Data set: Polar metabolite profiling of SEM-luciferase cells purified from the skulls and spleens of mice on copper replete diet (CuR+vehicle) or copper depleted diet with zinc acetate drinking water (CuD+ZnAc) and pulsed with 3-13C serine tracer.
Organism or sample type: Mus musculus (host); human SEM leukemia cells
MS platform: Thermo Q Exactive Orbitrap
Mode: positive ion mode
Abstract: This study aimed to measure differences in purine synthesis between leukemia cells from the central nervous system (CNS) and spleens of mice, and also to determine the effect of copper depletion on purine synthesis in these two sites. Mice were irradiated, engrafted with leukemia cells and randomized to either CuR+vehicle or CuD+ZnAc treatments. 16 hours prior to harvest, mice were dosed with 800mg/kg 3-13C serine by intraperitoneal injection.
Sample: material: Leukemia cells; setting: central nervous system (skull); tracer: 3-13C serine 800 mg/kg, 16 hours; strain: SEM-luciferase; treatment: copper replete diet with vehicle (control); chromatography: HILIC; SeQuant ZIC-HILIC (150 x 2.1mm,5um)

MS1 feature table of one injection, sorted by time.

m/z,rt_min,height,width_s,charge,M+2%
787.572,9.62,1.2e6,9,-,-
576.040,9.62,8.9e5,13,-,-
858.084,9.62,7.7e5,7,-,-
549.045,9.62,5.2e5,14,-,-
105.104,9.62,3.9e5,17,-,-
320.987,9.62,3.1e5,21,-,-
607.005,9.62,1.9e5,9,-,-
717.060,9.64,1.6e6,9,-,-
728.051,9.64,1.2e6,13,-,-
143.023,9.64,1.1e6,18,-,-
636.061,9.64,1.0e6,8,2,-
78.455,9.64,7.5e5,10,-,-
820.576,9.64,7.3e5,8,-,-
717.562,9.64,6.1e5,10,-,-
78.454,9.64,6.0e5,10,-,-
757.057,9.64,5.7e5,18,-,-
679.555,9.64,5.4e5,11,-,-
104.110,9.64,4.7e5,24,-,-
465.992,9.64,4.3e5,15,-,-
493.052,9.64,4.3e5,13,-,-
439.144,9.64,4.0e5,13,-,-
913.603,9.64,3.6e5,7,-,-
94.124,9.64,3.6e5,8,-,-
70.760,9.64,3.4e5,17,-,-
458.281,9.64,3.1e5,86,-,-
94.122,9.64,3.1e5,9,-,-
898.079,9.64,3.0e5,15,-,-
576.543,9.64,2.8e5,8,-,-
928.594,9.64,2.8e5,8,-,-
482.376,9.64,2.6e5,150,-,-
466.083,9.64,2.4e5,19,-,-
657.540,9.64,2.3e5,7,-,-
87.091,9.64,2.0e5,17,-,-
614.450,9.64,1.6e5,11,-,-
270.140,9.66,5.4e5,16,-,-
869.072,9.66,4.6e5,10,-,-
142.072,9.66,4.6e5,18,-,-
139.052,9.66,4.0e5,11,-,-
750.568,9.66,2.9e5,8,-,-
821.075,9.66,2.3e5,5,-,-
